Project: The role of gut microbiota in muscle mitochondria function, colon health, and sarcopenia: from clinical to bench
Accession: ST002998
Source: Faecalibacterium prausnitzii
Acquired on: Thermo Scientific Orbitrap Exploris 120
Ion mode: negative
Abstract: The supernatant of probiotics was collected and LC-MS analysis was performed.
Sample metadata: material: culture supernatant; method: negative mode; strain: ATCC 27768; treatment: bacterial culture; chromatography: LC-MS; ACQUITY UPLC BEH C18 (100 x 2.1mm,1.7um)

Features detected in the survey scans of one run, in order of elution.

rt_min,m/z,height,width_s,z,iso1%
0.12,283.3,3.7e5,4,-,-
0.21,288.7,8.6e5,2,-,-
0.21,286.7,6.6e5,3,-,-
0.21,282.7,4.5e5,3,-,-
0.21,116.9,3.5e5,3,-,-
0.22,666.1,1.5e6,3,1,51
0.22,255.2,6.4e5,7,-,-
0.23,277.0,1.2e6,3,-,-
0.23,246.9,8.4e5,3,-,-
0.23,489.3,6.8e5,2,-,-
0.23,255.0,4.6e5,4,-,-
0.23,285.1,4.3e5,4,-,-
0.23,205.0,3.0e5,4,-,-
0.25,377.1,2.8e6,3,1,20
0.25,231.0,2.8e6,5,1,14
0.25,309.2,2.1e6,4,-,-
0.25,266.2,1.8e6,3,-,-
0.25,107.1,9.7e5,3,-,-
0.25,337.2,8.8e5,5,-,-
0.25,473.3,8.7e5,2,-,-
0.25,371.1,8.1e5,3,-,-
0.25,315.1,8.1e5,3,-,-
0.25,351.1,6.7e5,4,-,-
0.25,267.1,5.9e5,3,-,-
0.25,191.0,5.3e5,3,-,-
0.25,273.0,4.1e5,3,-,-
0.25,109.0,2.2e5,3,-,-
0.25,275.0,1.8e5,3,-,-
0.25,305.0,1.7e5,5,-,-
0.26,153.0,1.4e6,3,-,-
0.26,353.2,1.0e6,3,-,-
0.26,289.0,4.2e5,3,-,-
0.26,397.2,4.2e5,4,-,-
0.26,421.2,2.8e5,3,-,-
0.26,393.1,2.7e5,3,-,-
0.27,230.0,2.5e6,3,-,-
0.27,126.9,1.1e6,3,-,-
0.27,307.1,1.1e6,3,-,-
0.27,183.0,5.8e5,3,-,-
0.27,393.2,5.1e5,4,-,-
0.27,199.0,4.8e5,4,-,-
0.27,407.2,3.7e5,3,-,-
0.27,271.1,3.7e5,4,-,-
0.27,356.0,2.8e5,7,-,-
0.27,251.0,2.8e5,2,-,-
0.27,418.2,2.2e5,7,-,-
0.28,337.0,2.5e6,3,1,15
0.28,323.1,1.0e6,3,-,-
0.28,224.1,7.3e5,3,-,-
0.28,364.1,6.7e5,2,-,-
0.28,129.0,6.5e5,5,-,-
0.28,283.1,3.8e5,4,-,-
0.29,165.0,2.8e6,3,-,-
0.29,229.1,2.7e6,3,-,-
0.29,223.0,2.5e6,3,-,-
0.29,321.2,1.2e6,2,-,-
0.29,351.2,1.0e6,4,-,-
0.29,396.2,9.0e5,3,-,-
0.29,91.0,8.7e5,3,-,-
0.29,281.0,8.1e5,3,-,-
0.29,97.0,7.4e5,7,-,-
0.29,223.1,6.0e5,3,-,-
0.29,202.0,3.5e5,6,-,-
0.29,253.0,3.3e5,4,-,-
0.29,225.0,3.2e5,3,-,-
0.29,373.0,2.9e5,3,-,-
0.30,175.0,1.5e6,3,-,-
0.30,128.0,1.5e6,4,-,-
0.30,119.0,1.2e6,3,-,-
0.30,194.0,1.0e6,5,-,-
0.30,257.1,9.0e5,3,-,-
0.30,204.0,7.8e5,5,-,-
0.30,417.3,6.6e5,5,-,-
0.30,375.2,6.3e5,3,-,-
0.30,243.0,6.2e5,5,-,-
0.30,336.2,5.6e5,3,-,-
0.30,435.3,1.4e5,3,-,-
0.31,87.0,2.3e6,3,-,-
0.31,473.2,1.3e6,2,-,-
0.31,83.0,1.0e6,3,-,-
0.31,237.1,1.0e6,2,-,-
0.31,209.0,6.7e5,4,-,-
0.31,279.0,6.6e5,3,-,-
0.31,196.0,6.5e5,5,-,-
0.31,207.0,5.5e5,2,-,-
0.31,125.0,5.5e5,4,-,-
0.32,135.0,1.3e6,3,-,-
0.32,140.0,1.3e6,3,-,-
0.32,122.1,7.7e5,4,-,-
0.32,445.2,4.1e5,3,-,-
0.34,166.1,2.7e6,3,-,-
0.34,527.3,2.5e6,4,-,-
0.34,121.0,2.2e6,3,-,-
0.34,151.0,2.1e6,3,-,-
0.34,298.2,2.0e6,3,-,-
0.34,172.1,1.8e6,3,-,-
0.34,214.1,1.8e6,3,-,-
0.34,227.2,1.7e6,3,-,-
0.34,164.1,1.4e6,5,-,-
0.34,178.1,1.2e6,3,-,-
0.34,299.2,1.2e6,3,-,-
0.34,248.1,1.1e6,3,-,-
0.34,174.0,1.0e6,3,-,-
0.34,271.2,9.9e5,2,-,-
0.34,244.1,9.9e5,3,-,-
0.34,234.1,8.8e5,3,-,-
0.34,278.1,8.4e5,4,-,-
0.34,206.1,8.3e5,3,-,-
0.34,269.1,8.0e5,4,-,-
0.34,241.2,6.9e5,3,-,-
0.34,185.0,6.7e5,6,-,-
0.34,253.2,5.8e5,3,-,-
0.34,332.1,5.4e5,5,-,-
0.34,208.1,5.3e5,4,-,-
0.34,269.2,4.0e5,3,-,-
0.34,193.1,4.0e5,3,-,-
0.34,385.1,3.8e5,3,-,-
0.34,292.1,3.1e5,7,-,-
0.34,176.1,2.6e5,3,-,-
0.34,571.5,2.3e5,5,-,-
0.34,665.4,1.6e5,3,-,-
0.34,209.1,1.5e5,5,-,-
0.35,309.1,2.2e6,3,1,17
0.35,124.0,1.7e6,3,-,-
0.35,143.1,1.4e6,3,-,-
0.35,284.1,8.1e5,4,-,-
0.35,156.1,7.1e5,3,-,-
0.35,227.1,5.3e5,3,-,-
0.35,802.6,4.7e5,3,-,-
0.36,319.1,1.3e6,4,-,-
0.36,225.1,1.2e6,3,-,-
0.36,210.0,5.4e5,3,-,-
0.37,340.1,1.4e6,3,-,-
0.37,535.3,8.4e5,3,1,29
0.38,341.1,1.2e6,3,-,-
0.38,281.1,5.5e5,3,-,-
0.38,173.0,5.2e5,6,-,-
0.38,363.1,4.9e5,3,-,-
0.38,553.2,2.5e5,3,-,-
0.39,357.1,4.3e5,4,-,-
0.40,91.0,2.9e6,4,-,-
0.40,315.1,1.8e6,3,-,-
0.40,362.1,2.9e5,5,-,-
0.41,114.0,5.9e5,5,-,-
0.42,281.2,2.8e6,3,-,-
0.42,155.1,1.9e6,3,-,-
0.42,379.3,1.7e6,2,-,-
0.42,178.1,1.3e6,3,-,-
0.42,351.2,1.0e6,3,-,-
0.42,543.4,8.4e5,3,-,-
0.42,206.1,7.8e5,5,-,-
0.42,365.3,7.6e5,3,-,-
0.42,80.0,7.3e5,7,-,-
0.42,160.0,5.6e5,7,-,-
0.42,354.1,5.4e5,3,-,-
0.42,98.0,4.1e5,3,-,-
0.42,339.1,3.7e5,7,-,-
0.42,264.0,2.8e5,3,-,-
0.43,102.0,1.7e6,3,-,-
0.43,381.1,1.4e6,3,-,-
0.43,181.1,1.3e6,5,-,-
0.43,389.1,1.1e6,3,-,-
0.43,226.1,1.1e6,3,-,-
0.43,415.3,9.0e5,2,-,-
0.43,188.0,8.2e5,3,-,-
0.43,253.2,8.1e5,3,-,-
0.43,187.0,7.8e5,2,-,-
0.43,409.1,7.8e5,5,-,-
0.43,263.0,4.7e5,3,-,-
0.45,227.2,2.6e6,2,-,-
0.45,231.1,2.5e6,2,-,-
0.45,128.9,1.9e6,4,-,-
0.45,83.0,1.5e6,3,-,-
0.45,191.1,1.1e6,4,-,-
0.45,154.0,1.0e6,3,-,-
0.45,603.4,9.0e5,4,-,-
0.45,95.9,6.3e5,4,-,-
0.45,227.1,4.9e5,5,-,-
0.45,122.1,4.5e5,2,-,-
0.45,379.1,3.9e5,2,-,-
0.46,94.0,2.4e6,3,-,-
0.46,113.0,2.0e6,5,-,-
0.46,189.0,2.0e6,5,-,-
0.46,411.2,1.5e6,3,-,-
0.46,177.0,1.5e6,4,-,-
0.46,197.0,1.5e6,3,-,-
0.46,136.0,1.4e6,5,-,-
0.46,267.1,1.0e6,2,-,-
0.46,252.1,1.0e6,3,-,-
0.46,163.0,9.8e5,3,-,-
0.46,251.1,9.8e5,3,-,-
0.46,201.1,9.6e5,4,-,-
0.46,150.1,9.3e5,5,-,-
0.46,211.1,9.0e5,3,-,-
0.46,174.0,7.4e5,5,-,-
0.46,140.0,6.1e5,6,-,-
0.46,731.5,5.9e5,3,-,-
0.46,292.1,4.6e5,3,-,-
0.46,195.1,4.3e5,5,-,-
0.46,126.0,3.9e5,6,-,-
